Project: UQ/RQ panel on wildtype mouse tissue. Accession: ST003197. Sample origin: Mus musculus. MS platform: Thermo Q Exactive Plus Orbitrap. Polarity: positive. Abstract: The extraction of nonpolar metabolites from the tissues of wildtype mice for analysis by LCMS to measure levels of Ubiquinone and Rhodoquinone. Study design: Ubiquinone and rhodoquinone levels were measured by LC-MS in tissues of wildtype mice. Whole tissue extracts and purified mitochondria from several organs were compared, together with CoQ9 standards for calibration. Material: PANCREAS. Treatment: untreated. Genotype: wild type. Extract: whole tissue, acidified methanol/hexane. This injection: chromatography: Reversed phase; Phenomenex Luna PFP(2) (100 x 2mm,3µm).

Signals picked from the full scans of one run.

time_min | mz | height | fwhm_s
5.76 | 886.709 | 2.1e4 | 18
5.76 | 889.654 | 2.1e4 | 3
5.76 | 732.549 | 1.7e4 | 39
5.76 | 775.578 | 1.6e4 | 6
5.77 | 638.647 | 1.6e4 | 9
5.77 | 790.638 | 1.5e4 | 5
5.78 | 891.786 | 2.5e4 | 9
5.78 | 796.521 | 2.4e4 | 23
5.78 | 760.479 | 1.9e4 | 54
5.79 | 610.612 | 3.3e4 | 6
5.79 | 748.534 | 1.5e4 | 4
5.79 | 784.589 | 1.4e4 | 17
5.80 | 775.568 | 1.8e4 | 9
5.80 | 621.628 | 1.4e4 | 13
5.81 | 792.571 | 1.6e4 | 12
5.82 | 765.523 | 3.1e4 | 70
5.82 | 610.515 | 3.0e4 | 6
5.82 | 731.421 | 3.0e4 | 9
5.82 | 819.450 | 2.1e4 | 13
5.82 | 862.477 | 2.1e4 | 6
5.82 | 619.431 | 1.6e4 | 7
5.83 | 670.421 | 2.5e4 | 62
5.83 | 647.488 | 1.6e4 | 6
5.83 | 635.453 | 1.5e4 | 10
5.84 | 951.746 | 4.2e4 | 5
5.84 | 916.665 | 4.0e4 | 5
5.84 | 889.669 | 3.3e4 | 10
5.84 | 716.555 | 1.8e4 | 134
5.84 | 873.699 | 1.7e4 | 7
5.84 | 993.691 | 1.6e4 | 9
5.84 | 677.473 | 1.5e4 | 29
5.84 | 931.680 | 1.4e4 | 22
5.85 | 687.388 | 2.9e4 | 10
5.86 | 605.407 | 1.7e4 | 4
5.86 | 699.405 | 1.6e4 | 20
5.86 | 782.571 | 1.4e4 | 27
5.86 | 763.615 | 1.4e4 | 12
5.87 | 610.185 | 1.7e4 | 70
5.87 | 686.539 | 1.6e4 | 60
5.87 | 792.583 | 1.6e4 | 9
5.88 | 929.717 | 1.4e4 | 10
5.89 | 861.677 | 3.9e4 | 4
5.89 | 622.411 | 1.5e4 | 10
5.90 | 862.682 | 4.0e4 | 5
5.90 | 649.432 | 2.6e4 | 32
5.90 | 862.504 | 2.3e4 | 14
5.90 | 890.809 | 1.6e4 | 6
5.90 | 660.668 | 1.5e4 | 8
5.91 | 796.675 | 2.1e4 | 3
5.92 | 823.685 | 3.8e4 | 7
5.92 | 872.770 | 3.0e4 | 10
5.92 | 840.678 | 2.5e4 | 6
5.92 | 674.422 | 1.7e4 | 3
5.92 | 908.680 | 1.6e4 | 15
5.92 | 934.676 | 1.5e4 | 4
5.92 | 915.710 | 1.5e4 | 8
5.94 | 818.728 | 3.4e4 | 6
5.94 | 678.676 | 2.4e4 | 9
5.94 | 877.721 | 2.1e4 | 10
5.94 | 928.734 | 2.0e4 | 4
5.95 | 797.667 | 3.0e4 | 7
5.95 | 894.695 | 2.3e4 | 7
5.95 | 635.464 | 1.8e4 | 25
5.95 | 693.467 | 1.5e4 | 26
5.95 | 959.694 | 1.5e4 | 9
5.95 | 879.609 | 1.4e4 | 6
5.96 | 907.661 | 2.9e4 | 30
5.96 | 642.504 | 1.5e4 | 10
5.97 | 839.652 | 4.2e4 | 6
5.97 | 861.484 | 3.8e4 | 2
5.97 | 813.640 | 2.5e4 | 6
5.97 | 879.586 | 2.3e4 | 22
5.97 | 933.682 | 2.3e4 | 22
5.97 | 936.716 | 1.6e4 | 34
5.97 | 787.624 | 1.4e4 | 12
5.97 | 792.727 | 1.4e4 | 6
5.98 | 873.778 | 1.7e4 | 7
6.00 | 924.806 | 1.5e4 | 4
6.01 | 779.153 | 3.7e4 | 7
6.01 | 621.441 | 3.4e4 | 151
6.01 | 934.687 | 1.6e4 | 18
6.01 | 836.570 | 1.5e4 | 7
6.02 | 771.640 | 3.4e4 | 10
6.02 | 883.674 | 1.6e4 | 6
6.04 | 841.692 | 1.6e4 | 7
6.05 | 665.462 | 3.8e4 | 18
6.05 | 948.805 | 2.4e4 | 7
6.05 | 772.518 | 1.5e4 | 31
6.05 | 665.585 | 1.4e4 | 10
6.07 | 925.792 | 1.5e4 | 10
6.07 | 863.625 | 1.4e4 | 10
6.08 | 921.737 | 2.9e4 | 7
6.08 | 929.718 | 1.7e4 | 5
6.09 | 600.471 | 2.4e4 | 229
6.09 | 945.712 | 1.6e4 | 11
6.10 | 892.815 | 1.6e4 | 2
6.11 | 796.525 | 2.5e4 | 125
6.11 | 631.639 | 2.2e4 | 4
6.11 | 723.510 | 2.1e4 | 25
6.12 | 871.752 | 2.5e4 | 7
6.13 | 658.514 | 1.5e4 | 10
6.13 | 642.605 | 1.4e4 | 4
6.14 | 666.607 | 3.5e4 | 22
6.14 | 775.447 | 2.3e4 | 12
6.14 | 836.580 | 1.7e4 | 6
6.14 | 743.434 | 1.6e4 | 42
6.14 | 619.428 | 1.6e4 | 20
6.14 | 747.517 | 1.5e4 | 28
6.14 | 645.502 | 1.4e4 | 12
6.15 | 865.674 | 1.6e4 | 12
6.16 | 772.521 | 1.4e4 | 42
6.17 | 931.686 | 1.4e4 | 9
6.18 | 864.706 | 1.8e4 | 4
6.19 | 886.694 | 1.7e4 | 4
6.19 | 929.735 | 1.5e4 | 7
6.20 | 694.635 | 2.7e4 | 38
6.20 | 880.734 | 2.6e4 | 3
6.21 | 667.614 | 1.6e4 | 12
6.23 | 654.609 | 3.2e4 | 38
6.23 | 636.590 | 2.7e4 | 38
6.23 | 892.690 | 1.8e4 | 14
6.23 | 635.456 | 1.7e4 | 17
6.24 | 913.723 | 2.5e4 | 14
6.24 | 879.581 | 2.3e4 | 6
6.24 | 626.582 | 2.2e4 | 31
6.24 | 836.569 | 1.8e4 | 12
6.24 | 710.509 | 1.7e4 | 55
6.24 | 721.494 | 1.5e4 | 95
6.24 | 701.399 | 1.4e4 | 6
6.25 | 731.422 | 2.7e4 | 10
6.25 | 967.642 | 2.0e4 | 12
6.25 | 801.472 | 1.9e4 | 12
6.25 | 862.476 | 1.9e4 | 6
6.25 | 884.693 | 1.6e4 | 6
6.25 | 931.706 | 1.4e4 | 16
6.26 | 624.596 | 1.9e4 | 21
6.26 | 939.748 | 1.6e4 | 22
6.26 | 910.711 | 1.5e4 | 6
6.27 | 953.759 | 4.1e4 | 9
6.27 | 876.674 | 1.4e4 | 12
6.28 | 876.662 | 1.5e4 | 10
6.33 | 751.519 | 1.5e4 | 17
6.33 | 661.491 | 1.4e4 | 18
6.33 | 961.701 | 1.4e4 | 12
6.35 | 601.527 | 3.2e4 | 9
6.35 | 731.410 | 2.5e4 | 4
6.35 | 676.445 | 2.0e4 | 7
6.35 | 707.476 | 1.6e4 | 18
6.36 | 635.463 | 1.7e4 | 10
6.36 | 925.237 | 1.6e4 | 7
6.37 | 677.472 | 1.8e4 | 35
6.37 | 939.743 | 1.6e4 | 20
6.38 | 649.437 | 2.6e4 | 36
6.38 | 937.725 | 2.6e4 | 25
6.38 | 910.700 | 2.1e4 | 10
6.38 | 933.693 | 2.1e4 | 30
6.38 | 951.662 | 1.8e4 | 22
6.39 | 699.401 | 1.8e4 | 18
6.39 | 827.696 | 1.7e4 | 9
6.39 | 619.429 | 1.5e4 | 10
6.39 | 912.222 | 1.5e4 | 8
6.39 | 624.415 | 1.4e4 | 7
6.40 | 757.469 | 4.3e4 | 9
6.40 | 687.390 | 3.9e4 | 94
6.40 | 626.400 | 3.6e4 | 42
6.40 | 631.638 | 3.2e4 | 22
6.40 | 791.542 | 2.8e4 | 62
6.40 | 633.640 | 2.7e4 | 20
6.40 | 753.509 | 2.6e4 | 10
6.40 | 655.381 | 2.6e4 | 30
6.40 | 650.432 | 2.3e4 | 12
6.40 | 922.733 | 2.3e4 | 5
6.40 | 862.501 | 2.2e4 | 23
6.40 | 801.470 | 2.1e4 | 10
6.40 | 775.572 | 2.0e4 | 58
6.40 | 880.614 | 1.9e4 | 8
6.40 | 858.666 | 1.9e4 | 5
6.40 | 714.441 | 1.8e4 | 19
6.40 | 908.680 | 1.8e4 | 7
6.40 | 819.608 | 1.8e4 | 18
6.40 | 962.712 | 1.6e4 | 12
6.40 | 993.670 | 1.5e4 | 4
6.40 | 645.506 | 1.4e4 | 4
6.41 | 826.703 | 4.1e4 | 9
6.41 | 912.721 | 3.0e4 | 14
6.41 | 884.699 | 2.3e4 | 23
6.41 | 883.680 | 2.2e4 | 31
6.41 | 730.561 | 1.7e4 | 158
6.42 | 775.437 | 2.5e4 | 43
6.42 | 967.641 | 1.9e4 | 8
6.43 | 907.667 | 2.9e4 | 25
6.43 | 670.423 | 2.9e4 | 42
6.43 | 885.697 | 2.6e4 | 13
6.43 | 923.624 | 2.2e4 | 26
6.43 | 863.624 | 2.2e4 | 15
6.43 | 905.528 | 2.1e4 | 22
6.43 | 936.699 | 2.1e4 | 15
6.43 | 858.674 | 2.0e4 | 19
6.43 | 816.665 | 1.9e4 | 10
6.43 | 732.552 | 1.8e4 | 72
6.43 | 871.725 | 1.7e4 | 15
6.43 | 836.576 | 1.6e4 | 14
6.43 | 870.712 | 1.6e4 | 19
6.43 | 618.625 | 1.5e4 | 38
6.45 | 672.530 | 2.4e4 | 100
6.45 | 910.694 | 2.4e4 | 11
6.45 | 799.690 | 2.3e4 | 5
6.46 | 682.640 | 2.7e4 | 9
6.46 | 815.662 | 2.6e4 | 5
6.47 | 727.459 | 1.4e4 | 7
6.48 | 737.553 | 3.0e4 | 113
6.48 | 635.452 | 1.7e4 | 7
6.49 | 658.513 | 2.0e4 | 38
6.49 | 672.524 | 1.8e4 | 9
6.49 | 677.479 | 1.6e4 | 11
6.50 | 955.771 | 1.6e4 | 13
6.52 | 615.585 | 3.8e4 | 38
6.53 | 945.731 | 3.9e4 | 17
6.53 | 881.638 | 1.5e4 | 7
6.54 | 930.762 | 2.5e4 | 17
6.55 | 924.808 | 4.0e4 | 12
6.55 | 972.746 | 1.6e4 | 29
6.56 | 819.606 | 1.8e4 | 14
6.56 | 933.701 | 1.8e4 | 4
6.57 | 619.434 | 1.5e4 | 8
6.58 | 929.763 | 3.5e4 | 17
6.58 | 731.424 | 2.4e4 | 6
6.58 | 677.468 | 1.8e4 | 9
6.58 | 950.824 | 1.6e4 | 17
6.59 | 836.565 | 1.5e4 | 3
6.60 | 936.713 | 1.6e4 | 22
6.61 | 635.455 | 1.7e4 | 6
6.61 | 885.693 | 1.7e4 | 7
6.61 | 801.471 | 1.6e4 | 4
6.62 | 885.704 | 2.2e4 | 25
6.62 | 889.653 | 1.6e4 | 7
6.62 | 967.659 | 1.5e4 | 10
6.63 | 731.410 | 2.0e4 | 4
6.64 | 865.733 | 2.7e4 | 6
6.64 | 883.685 | 2.5e4 | 12
6.64 | 882.692 | 2.5e4 | 6
6.64 | 891.722 | 2.4e4 | 6
6.64 | 860.786 | 2.2e4 | 6
6.64 | 811.585 | 1.6e4 | 10
6.65 | 624.599 | 2.0e4 | 20
6.65 | 642.508 | 1.7e4 | 50
6.66 | 865.722 | 2.8e4 | 5
6.66 | 855.686 | 2.1e4 | 7
6.66 | 665.629 | 2.0e4 | 22
6.66 | 872.783 | 1.8e4 | 8
6.67 | 611.590 | 2.6e4 | 4
6.67 | 908.695 | 2.1e4 | 9
6.69 | 751.515 | 1.4e4 | 4
6.70 | 682.636 | 3.0e4 | 22
6.70 | 810.577 | 2.7e4 | 25
6.71 | 753.511 | 2.0e4 | 55
6.71 | 611.354 | 1.7e4 | 50
6.71 | 801.470 | 1.7e4 | 6
6.71 | 699.403 | 1.5e4 | 8
6.71 | 951.661 | 1.5e4 | 17
6.73 | 891.695 | 2.1e4 | 14
6.73 | 714.439 | 1.7e4 | 7
6.73 | 967.645 | 1.5e4 | 6
6.74 | 880.636 | 4.2e4 | 18
6.74 | 861.474 | 4.1e4 | 80
6.74 | 835.571 | 2.8e4 | 39
6.74 | 935.714 | 2.3e4 | 30
6.74 | 933.710 | 1.9e4 | 10
6.74 | 863.615 | 1.5e4 | 4
6.75 | 683.638 | 1.9e4 | 26
6.75 | 801.486 | 1.7e4 | 25
6.76 | 652.628 | 2.3e4 | 26
6.76 | 933.691 | 1.6e4 | 7
6.77 | 751.523 | 1.6e4 | 16
6.77 | 635.464 | 1.6e4 | 15
6.78 | 631.638 | 3.0e4 | 17
6.78 | 917.711 | 2.6e4 | 7
6.78 | 971.749 | 2.1e4 | 22
6.78 | 924.773 | 2.1e4 | 12
6.78 | 935.721 | 1.9e4 | 7
6.78 | 912.713 | 1.9e4 | 6
6.78 | 881.630 | 1.9e4 | 3
6.78 | 841.675 | 1.8e4 | 4
6.80 | 955.778 | 1.8e4 | 10
6.80 | 677.476 | 1.8e4 | 10
6.81 | 750.521 | 1.7e4 | 77
6.82 | 688.522 | 2.3e4 | 228
6.82 | 677.466 | 1.8e4 | 10
6.82 | 693.469 | 1.4e4 | 7
6.83 | 931.783 | 1.9e4 | 7
6.83 | 932.774 | 1.5e4 | 6
6.85 | 902.829 | 3.5e4 | 8
6.85 | 939.744 | 2.2e4 | 12
6.85 | 912.723 | 1.8e4 | 4
6.85 | 650.436 | 1.6e4 | 11
6.85 | 926.802 | 1.4e4 | 8
6.87 | 601.529 | 3.8e4 | 9
6.87 | 939.726 | 2.3e4 | 6
6.87 | 947.749 | 2.0e4 | 10
6.87 | 963.713 | 1.8e4 | 10
6.87 | 652.447 | 1.7e4 | 12
6.87 | 886.709 | 1.5e4 | 14
6.88 | 861.501 | 3.4e4 | 6
6.88 | 760.584 | 2.8e4 | 5
6.88 | 819.607 | 2.0e4 | 7
6.88 | 714.438 | 2.0e4 | 8
6.88 | 863.625 | 2.0e4 | 9
6.88 | 797.528 | 1.6e4 | 6
6.89 | 937.712 | 2.9e4 | 12
6.89 | 898.745 | 2.1e4 | 9
6.89 | 927.247 | 1.7e4 | 9
6.89 | 651.442 | 1.7e4 | 14
6.89 | 853.172 | 1.5e4 | 10
6.90 | 714.447 | 1.6e4 | 17
6.90 | 872.719 | 1.5e4 | 10
6.90 | 920.733 | 1.5e4 | 10
6.91 | 914.735 | 2.3e4 | 10
6.91 | 738.513 | 1.9e4 | 7
6.91 | 883.683 | 1.4e4 | 8
6.95 | 822.760 | 3.0e4 | 9
6.95 | 913.722 | 2.4e4 | 17
6.95 | 886.705 | 1.8e4 | 19
6.95 | 923.772 | 1.7e4 | 8
6.95 | 854.173 | 1.6e4 | 10
6.96 | 855.172 | 1.5e4 | 9
6.97 | 614.492 | 1.9e4 | 94
6.99 | 913.717 | 2.5e4 | 9
6.99 | 891.698 | 1.6e4 | 12
6.99 | 710.506 | 1.4e4 | 26
7.00 | 938.715 | 1.5e4 | 9
7.01 | 615.574 | 3.5e4 | 6
7.02 | 649.442 | 2.0e4 | 48
7.02 | 898.751 | 1.8e4 | 7
7.06 | 615.584 | 3.6e4 | 10
7.06 | 879.592 | 2.6e4 | 22
7.06 | 907.655 | 2.4e4 | 6
7.06 | 912.712 | 2.3e4 | 12
7.06 | 885.692 | 2.3e4 | 15
7.06 | 937.727 | 2.3e4 | 25
7.06 | 891.686 | 2.2e4 | 7
7.06 | 883.685 | 2.1e4 | 7
7.06 | 810.569 | 2.1e4 | 20
7.06 | 631.624 | 2.0e4 | 26
7.06 | 797.538 | 1.5e4 | 4
7.06 | 819.594 | 1.5e4 | 6
7.06 | 836.579 | 1.4e4 | 26
7.06 | 905.521 | 1.4e4 | 17
7.07 | 863.624 | 1.8e4 | 10
7.07 | 699.404 | 1.7e4 | 18
7.07 | 933.693 | 1.5e4 | 15
7.09 | 610.612 | 2.3e4 | 10
7.13 | 920.737 | 1.7e4 | 4
7.13 | 693.468 | 1.7e4 | 34
7.14 | 911.706 | 3.8e4 | 20
7.14 | 884.697 | 2.2e4 | 14
7.14 | 933.681 | 1.6e4 | 5
7.14 | 761.600 | 1.6e4 | 9
7.14 | 967.654 | 1.6e4 | 22
7.15 | 947.753 | 1.8e4 | 14
7.17 | 635.464 | 2.1e4 | 44
7.17 | 888.811 | 1.7e4 | 6
7.18 | 635.454 | 1.5e4 | 5
7.19 | 910.719 | 2.6e4 | 8
7.19 | 716.551 | 1.5e4 | 5
7.20 | 894.741 | 2.7e4 | 6
7.21 | 862.781 | 1.5e4 | 9
7.23 | 867.737 | 3.2e4 | 6
7.23 | 880.617 | 1.4e4 | 17
7.24 | 909.699 | 4.1e4 | 72
7.24 | 883.699 | 3.0e4 | 12
7.24 | 791.543 | 2.2e4 | 36
7.24 | 920.727 | 2.1e4 | 10
7.24 | 731.409 | 2.0e4 | 46
7.24 | 912.725 | 1.9e4 | 14
7.24 | 863.612 | 1.6e4 | 11
7.24 | 775.435 | 1.4e4 | 6
7.24 | 936.729 | 1.4e4 | 7
7.25 | 907.663 | 2.4e4 | 12
7.25 | 891.687 | 2.2e4 | 19
7.25 | 870.723 | 1.6e4 | 5
7.27 | 626.404 | 1.4e4 | 4
7.27 | 642.504 | 1.4e4 | 6
7.27 | 801.474 | 1.4e4 | 11
7.28 | 615.574 | 4.0e4 | 17
7.28 | 738.506 | 2.3e4 | 39
7.28 | 933.694 | 1.5e4 | 9
7.28 | 832.657 | 1.5e4 | 4
7.28 | 858.686 | 1.5e4 | 7
7.28 | 938.731 | 1.5e4 | 33
7.29 | 626.670 | 2.4e4 | 23
7.29 | 867.715 | 2.1e4 | 6
7.29 | 658.513 | 1.7e4 | 33
7.31 | 610.610 | 2.2e4 | 12
7.31 | 666.646 | 1.6e4 | 7
7.31 | 917.713 | 1.5e4 | 4
7.32 | 687.388 | 2.0e4 | 14
7.34 | 810.573 | 2.2e4 | 27
7.35 | 642.512 | 1.6e4 | 23
7.38 | 761.602 | 1.5e4 | 11
7.39 | 896.737 | 2.4e4 | 13
